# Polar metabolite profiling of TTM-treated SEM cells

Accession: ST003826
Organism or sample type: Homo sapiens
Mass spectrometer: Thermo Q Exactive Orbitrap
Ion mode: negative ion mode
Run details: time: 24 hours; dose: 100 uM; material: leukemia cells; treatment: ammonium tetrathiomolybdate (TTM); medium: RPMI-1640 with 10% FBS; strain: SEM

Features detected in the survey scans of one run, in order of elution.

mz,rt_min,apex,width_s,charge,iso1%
310.056,10.02,2.8e5,10,-,-
315.072,10.02,2.4e5,12,-,-
170.046,10.02,2.4e5,42,-,-
223.024,10.02,2.1e5,8,-,-
154.051,10.02,2.1e5,12,-,-
165.053,10.02,2.1e5,12,-,-
411.077,10.02,2.1e5,10,-,-
222.061,10.04,3.5e6,18,1,9
337.105,10.04,1.6e6,16,-,-
284.041,10.04,5.6e5,52,-,-
336.109,10.04,5.2e5,14,-,-
347.122,10.04,4.9e5,18,-,-
613.141,10.04,2.4e5,8,-,-
429.067,10.04,2.3e5,13,-,-
286.056,10.05,8.2e5,22,-,-
186.038,10.05,6.5e5,17,-,-
346.078,10.05,6.0e5,61,-,-
351.102,10.05,5.5e5,14,-,-
435.094,10.05,5.2e5,13,-,-
229.054,10.05,3.3e5,15,-,-
415.070,10.05,3.3e5,30,-,-
236.049,10.05,3.1e5,21,-,-
375.093,10.05,3.0e5,21,-,-
173.045,10.05,2.8e5,45,-,-
200.056,10.05,2.3e5,38,-,-
336.074,10.07,1.6e6,9,-,-
73.029,10.07,6.5e5,17,-,-
386.072,10.07,5.7e5,21,-,-
164.049,10.07,4.4e5,18,-,-
279.072,10.07,3.3e5,28,-,-
398.072,10.07,2.6e5,34,-,-
130.022,10.07,2.2e5,9,-,-
423.077,10.09,1.3e6,24,-,-
303.072,10.09,7.7e5,50,-,-
185.045,10.09,6.0e5,72,-,-
348.056,10.09,5.3e5,16,-,-
428.064,10.09,4.9e5,14,-,-
335.078,10.09,4.4e5,16,-,-
441.088,10.09,3.3e5,12,-,-
390.104,10.09,3.2e5,17,-,-
438.125,10.09,2.7e5,23,-,-
352.088,10.09,2.6e5,8,-,-
330.055,10.09,2.6e5,18,-,-
446.093,10.09,2.5e5,8,-,-
345.082,10.09,2.4e5,9,-,-
296.041,10.09,2.3e5,17,-,-
479.103,10.09,2.1e5,15,-,-
179.035,10.09,2.0e5,22,-,-
228.051,10.11,3.0e6,16,-,-
252.072,10.11,2.4e6,16,-,-
250.056,10.11,2.1e6,27,-,-
225.040,10.11,5.3e5,20,-,-
364.087,10.11,5.2e5,75,-,-
294.082,10.11,4.8e5,32,-,-
425.093,10.11,4.2e5,51,-,-
213.004,10.11,3.7e5,20,-,-
202.072,10.11,3.3e5,24,-,-
331.067,10.11,3.3e5,12,-,-
288.044,10.11,2.8e5,15,-,-
360.093,10.11,2.7e5,5,-,-
461.092,10.11,2.5e5,10,-,-
339.035,10.11,2.1e5,14,-,-
280.067,10.13,2.7e6,13,1,8
290.051,10.13,1.8e6,17,-,-
316.067,10.13,1.3e6,14,-,-
193.014,10.13,1.2e6,10,-,-
268.029,10.13,6.0e5,20,-,-
265.075,10.13,4.2e5,28,-,-
218.038,10.13,4.1e5,18,-,-
431.082,10.13,3.0e5,37,-,-
434.094,10.13,2.8e5,18,-,-
151.040,10.13,2.5e5,14,-,-
129.038,10.13,2.4e5,25,-,-
465.088,10.13,2.3e5,23,-,-
369.046,10.13,2.3e5,14,-,-
437.074,10.13,2.3e5,10,-,-
285.061,10.13,2.3e5,8,-,-
230.066,10.15,6.1e5,15,-,-
341.072,10.17,1.8e6,27,1,13
309.063,10.17,1.7e6,5,-,-
291.072,10.17,1.5e6,10,-,-
307.030,10.17,5.0e5,31,-,-
351.074,10.17,4.7e5,21,-,-
350.089,10.17,4.1e5,20,-,-
433.061,10.17,2.7e5,14,-,-
416.083,10.17,2.7e5,20,-,-
203.056,10.17,2.7e5,12,-,-
418.099,10.17,2.3e5,24,-,-
238.035,10.17,2.1e5,14,-,-
391.051,10.17,2.0e5,13,-,-
363.056,10.19,1.8e6,18,-,-
247.030,10.19,4.4e5,14,-,-
103.040,10.19,2.4e5,17,-,-
220.082,10.19,2.3e5,9,-,-
240.014,10.19,2.3e5,12,-,-
123.045,10.19,2.1e5,14,-,-
189.040,10.21,1.8e6,14,-,-
380.063,10.21,1.7e6,10,-,-
379.069,10.21,4.4e5,17,-,-
392.083,10.21,3.4e5,23,-,-
295.046,10.21,2.2e5,8,-,-
445.062,10.21,2.0e5,16,-,-
384.057,10.23,2.8e6,19,1,23
111.008,10.23,1.0e6,9,-,-
106.041,10.23,5.8e5,9,-,-
407.027,10.23,4.9e5,7,-,-
277.019,10.23,2.5e5,25,-,-
101.024,10.25,1.5e6,34,-,-
339.056,10.25,6.7e5,35,-,-
215.067,10.25,3.1e5,12,-,-
110.991,10.25,2.1e5,23,-,-
282.082,10.27,1.0e6,17,-,-
163.019,10.27,4.8e5,23,-,-
393.047,10.27,3.8e5,32,-,-
598.102,10.29,5.5e5,12,-,-
326.080,10.30,1.7e6,19,1,23
459.000,10.30,6.0e5,16,-,-
497.058,10.30,4.4e5,10,-,-
423.058,10.30,2.6e5,24,-,-
229.976,10.30,2.3e5,21,-,-
437.018,10.32,3.0e6,14,1,15
207.006,10.32,3.9e5,14,-,-
141.055,10.32,1.9e5,9,-,-
228.996,10.34,1.5e6,17,-,-
438.982,10.34,5.3e5,12,-,-
456.992,10.34,4.8e5,12,-,-
534.968,10.34,4.8e5,8,-,-
310.988,10.34,4.0e5,16,-,-
499.056,10.34,3.6e5,14,-,-
266.998,10.34,3.1e5,37,-,-
453.993,10.34,2.8e5,14,-,-
86.025,10.34,2.0e5,7,-,-
309.063,10.36,2.9e6,9,-,-
381.048,10.36,2.7e6,8,1,13
307.047,10.36,2.0e6,6,-,-
350.041,10.36,1.9e6,8,-,-
257.981,10.36,1.4e6,8,-,-
419.046,10.36,1.1e6,14,1,22
602.986,10.36,1.0e6,5,-,-
118.051,10.36,7.4e5,17,-,-
380.051,10.36,6.8e5,9,-,-
127.003,10.36,4.1e5,14,-,-
260.992,10.36,2.6e5,32,-,-
324.093,10.36,2.3e5,28,-,-
201.051,10.36,2.1e5,13,-,-
233.030,10.38,2.2e6,58,-,-
245.971,10.38,2.2e6,20,1,9
260.040,10.38,1.7e6,20,1,13
118.998,10.38,9.5e5,16,-,-
312.093,10.38,8.1e5,24,-,-
452.992,10.38,3.6e5,13,-,-
480.981,10.38,3.0e5,17,-,-
204.998,10.38,3.0e5,15,-,-
415.065,10.38,2.3e5,9,-,-
189.021,10.38,2.3e5,24,-,-
311.040,10.38,1.9e5,13,-,-
163.032,10.40,5.0e5,14,-,-
501.072,10.40,3.1e5,17,-,-
366.104,10.40,2.3e5,34,-,-
322.980,10.40,2.1e5,25,-,-
306.082,10.42,6.0e5,19,-,-
259.984,10.42,3.7e5,36,-,-
138.986,10.42,2.7e5,10,-,-
394.985,10.42,2.1e5,8,-,-
361.041,10.42,2.1e5,10,-,-
97.029,10.44,6.6e5,13,-,-
413.057,10.44,5.1e5,12,-,-
390.067,10.44,2.4e5,9,-,-
294.046,10.44,1.9e5,9,-,-
251.040,10.46,2.7e6,32,1,11
225.004,10.46,7.9e5,12,-,-
373.041,10.46,7.3e5,27,-,-
140.011,10.46,6.4e5,22,-,-
193.007,10.46,2.7e5,16,-,-
408.086,10.46,2.5e5,19,-,-
338.072,10.46,1.9e5,6,-,-
154.014,10.48,1.3e6,37,-,-
302.051,10.48,1.1e6,20,-,-
127.040,10.48,6.7e5,19,-,-
252.014,10.48,3.2e5,16,-,-
348.056,10.48,2.9e5,34,-,-
118.004,10.48,2.2e5,13,-,-
376.088,10.48,2.1e5,16,-,-
198.954,10.48,2.0e5,10,-,-
365.993,10.48,2.0e5,16,-,-
203.019,10.50,2.5e6,19,1,9
337.041,10.50,7.6e5,25,-,-
313.019,10.50,5.5e5,20,-,-
154.981,10.50,2.4e5,15,-,-
259.056,10.50,2.3e5,14,-,-
199.990,10.50,2.1e5,23,-,-
407.007,10.52,1.1e6,15,-,-
333.058,10.52,4.6e5,12,-,-
254.030,10.52,3.5e5,22,-,-
350.053,10.52,3.4e5,23,-,-
417.067,10.52,3.4e5,31,-,-
471.062,10.52,2.0e5,8,-,-
385.026,10.54,2.0e6,16,1,15
407.083,10.54,1.2e6,25,-,-
131.035,10.54,1.1e6,17,-,-
259.022,10.54,8.7e5,14,-,-
253.056,10.54,7.8e5,19,-,-
198.985,10.54,7.7e5,14,-,-
88.988,10.54,5.7e5,8,-,-
109.040,10.54,2.9e5,27,-,-
477.032,10.54,2.8e5,8,-,-
248.972,10.54,2.5e5,43,-,-
185.081,10.54,2.1e5,12,-,-
244.046,10.56,5.0e5,27,-,-
398.979,10.56,3.2e5,13,-,-
420.058,10.56,2.8e5,14,-,-
430.042,10.56,2.2e5,13,-,-
376.997,10.58,1.4e6,15,1,15
248.040,10.58,5.7e5,27,-,-
336.093,10.58,3.6e5,24,-,-
538.079,10.58,2.4e5,7,-,-
270.061,10.59,5.5e5,12,-,-
163.032,10.59,4.7e5,10,-,-
290.020,10.59,4.6e5,15,-,-
237.999,10.59,3.0e5,10,-,-
361.021,10.59,2.7e5,8,-,-
348.025,10.61,3.4e6,20,-,-
291.016,10.61,2.2e6,13,-,-
279.052,10.61,2.0e6,9,-,-
275.021,10.61,2.0e6,9,-,-
247.026,10.61,1.8e6,10,-,-
305.032,10.61,1.8e6,12,-,-
277.037,10.61,1.6e6,8,-,-
320.030,10.61,1.5e6,8,-,-
219.031,10.61,1.3e6,13,-,-
396.971,10.61,1.2e6,16,-,-
71.014,10.61,8.1e5,14,-,-
249.042,10.61,7.9e5,3,-,-
322.030,10.61,6.3e5,12,-,-
352.981,10.61,5.9e5,9,-,-
280.977,10.61,5.9e5,13,-,-
304.035,10.61,5.6e5,7,-,-
274.024,10.61,5.4e5,7,-,-
448.072,10.61,4.3e5,19,-,-
158.009,10.61,3.4e5,19,-,-
180.030,10.61,2.6e5,28,-,-
474.948,10.61,2.4e5,6,-,-
276.929,10.61,2.3e5,20,-,-
509.058,10.61,2.2e5,27,-,-
388.088,10.61,2.2e5,22,-,-
411.077,10.61,2.1e5,16,-,-
439.052,10.61,2.1e5,10,-,-
431.082,10.61,2.0e5,7,-,-
426.953,10.61,2.0e5,21,-,-
445.052,10.63,9.6e5,13,-,-
168.990,10.63,6.1e5,10,-,-
365.053,10.63,5.6e5,14,-,-
189.004,10.63,4.0e5,14,-,-
347.002,10.63,3.7e5,12,-,-
306.046,10.63,3.6e5,13,-,-
377.052,10.63,2.7e5,12,-,-
163.073,10.63,2.1e5,23,-,-
378.067,10.65,2.8e5,13,-,-
705.971,10.65,2.6e5,10,-,-
237.025,10.67,2.7e6,15,1,11
421.042,10.67,1.7e6,14,-,-
145.014,10.67,1.1e6,8,-,-
378.048,10.67,8.1e5,12,1,30
444.061,10.67,7.2e5,14,-,-
246.030,10.67,4.9e5,9,-,-
408.058,10.67,4.8e5,16,-,-
449.037,10.67,3.6e5,23,-,-
105.024,10.67,3.3e5,15,-,-
264.044,10.67,3.2e5,51,-,-
414.051,10.69,1.8e6,13,1,19
350.072,10.69,1.4e6,22,-,-
219.014,10.69,1.3e6,15,-,-
506.991,10.69,1.1e6,19,1,32
507.042,10.69,9.8e5,12,-,-
105.023,10.69,9.4e5,13,-,-
86.025,10.69,8.4e5,14,-,-
579.064,10.69,3.9e5,10,-,-
123.902,10.69,3.5e5,66,-,-
289.032,10.69,3.2e5,17,-,-
436.034,10.69,2.6e5,6,-,-
527.956,10.71,1.9e6,17,-,-
278.051,10.71,4.1e5,34,-,-
366.067,10.71,2.3e5,8,-,-
134.045,10.73,2.7e6,14,-,-
99.009,10.73,2.3e6,14,-,-
263.474,10.73,1.3e6,20,-,-
392.027,10.73,1.3e6,10,-,-
226.035,10.73,1.2e6,15,-,-
252.014,10.73,3.2e5,14,-,-
348.037,10.73,2.6e5,7,-,-
206.030,10.75,2.4e6,13,1,8
161.045,10.75,8.4e5,17,-,-
403.032,10.75,8.3e5,12,-,-
426.021,10.75,8.1e5,17,-,-
391.031,10.75,5.0e5,22,-,-
384.039,10.75,3.3e5,17,-,-
402.036,10.75,2.9e5,8,-,-
116.983,10.75,2.6e5,15,-,-
355.088,10.75,2.1e5,5,-,-
123.009,10.75,2.1e5,10,-,-
146.009,10.77,2.0e6,13,-,-
201.040,10.77,1.2e6,16,-,-
528.958,10.77,5.3e5,21,-,-
307.030,10.77,4.2e5,14,-,-
444.077,10.77,3.0e5,25,-,-
102.019,10.77,2.9e5,13,-,-
371.062,10.77,2.2e5,13,-,-
315.035,10.79,2.9e6,17,1,15
149.009,10.79,2.3e6,12,-,-
414.067,10.79,2.2e6,15,1,21
240.998,10.79,1.3e6,14,-,-
497.058,10.79,9.6e5,13,-,-
74.025,10.79,9.2e5,17,-,-
451.052,10.79,8.9e5,32,-,-
88.988,10.79,7.7e5,15,-,-
157.014,10.79,5.7e5,8,-,-
529.954,10.79,3.5e5,21,-,-
433.061,10.79,2.9e5,23,-,-
432.046,10.79,2.8e5,9,-,-
339.093,10.79,2.5e5,7,-,-
493.063,10.79,2.2e5,39,-,-
204.051,10.81,2.3e6,17,-,-
433.042,10.81,1.1e6,13,-,-
227.201,10.81,2.1e5,7,-,-
452.048,10.83,2.4e6,20,-,-
135.023,10.83,2.1e6,5,-,-
409.042,10.83,1.4e6,9,1,17
377.016,10.83,1.2e6,9,-,-
80.965,10.83,1.0e6,107,-,-
118.014,10.83,8.8e5,10,-,-
537.052,10.83,5.2e5,12,-,-
369.030,10.83,3.2e5,10,-,-
328.030,10.83,3.0e5,5,-,-
363.037,10.83,2.9e5,8,-,-
447.077,10.83,2.4e5,14,-,-
135.036,10.85,1.8e6,13,-,-
527.068,10.85,1.7e6,13,1,22
426.981,10.85,1.3e6,17,-,-
453.032,10.85,1.1e6,10,-,-
365.016,10.85,1.0e6,9,-,-
272.040,10.85,9.9e5,29,-,-
399.041,10.85,8.3e5,16,-,-
135.038,10.85,7.1e5,16,-,-
526.071,10.85,5.6e5,14,-,-
296.070,10.85,2.7e5,23,-,-
376.088,10.85,2.6e5,13,-,-
322.980,10.85,2.5e5,13,-,-
85.999,10.85,2.1e5,52,-,-
378.036,10.86,2.6e6,19,-,-
135.024,10.86,2.0e6,7,-,-
173.009,10.86,1.9e6,15,-,-
406.031,10.86,1.6e6,14,-,-
184.025,10.86,1.1e6,13,-,-
240.014,10.86,1.0e6,19,-,-
463.053,10.86,6.4e5,10,-,-
423.060,10.86,6.1e5,21,-,-
324.057,10.86,3.5e5,10,-,-
376.020,10.86,3.4e5,10,-,-
481.063,10.86,3.4e5,39,-,-
331.030,10.86,2.7e5,17,-,-
195.029,10.86,2.6e5,25,-,-
157.050,10.86,2.4e5,12,-,-
277.019,10.86,2.3e5,8,-,-
135.024,10.88,3.0e6,8,-,-
565.047,10.88,2.9e6,14,1,19
249.042,10.88,1.5e6,9,-,-
278.056,10.88,1.4e6,9,-,-
111.008,10.88,1.3e6,17,-,-
380.052,10.88,9.5e5,7,-,-
259.984,10.88,9.4e5,6,-,-
602.985,10.88,8.7e5,9,-,-
135.019,10.88,5.4e5,15,-,-
343.030,10.88,5.3e5,38,-,-
276.987,10.88,4.8e5,39,-,-
440.996,10.88,3.9e5,16,-,-
541.064,10.88,3.8e5,19,-,-
408.045,10.88,3.6e5,15,-,-
380.083,10.88,3.0e5,9,-,-
404.083,10.88,2.3e5,12,-,-
452.035,10.88,2.3e5,9,-,-
452.992,10.90,5.1e5,23,-,-
134.987,10.90,4.8e5,17,-,-
100.985,10.90,4.0e5,122,-,-
735.981,10.90,3.8e5,14,-,-
89.006,10.90,3.2e5,6,-,-
208.046,10.90,2.8e5,9,-,-
94.982,10.90,2.8e5,6,-,-
202.035,10.90,2.5e5,8,-,-
110.991,10.90,2.2e5,12,-,-
282.054,10.92,4.7e5,25,-,-
453.051,10.92,3.9e5,24,-,-
163.113,10.92,3.7e5,23,-,-
169.007,10.92,3.4e5,21,-,-
456.992,10.94,3.4e6,19,1,16
534.968,10.94,8.4e5,12,-,-
346.041,10.94,3.3e5,26,-,-
421.062,10.94,3.2e5,15,-,-
319.043,10.94,2.5e5,20,-,-
295.066,10.96,2.0e6,29,-,-
243.014,10.96,6.6e5,24,-,-
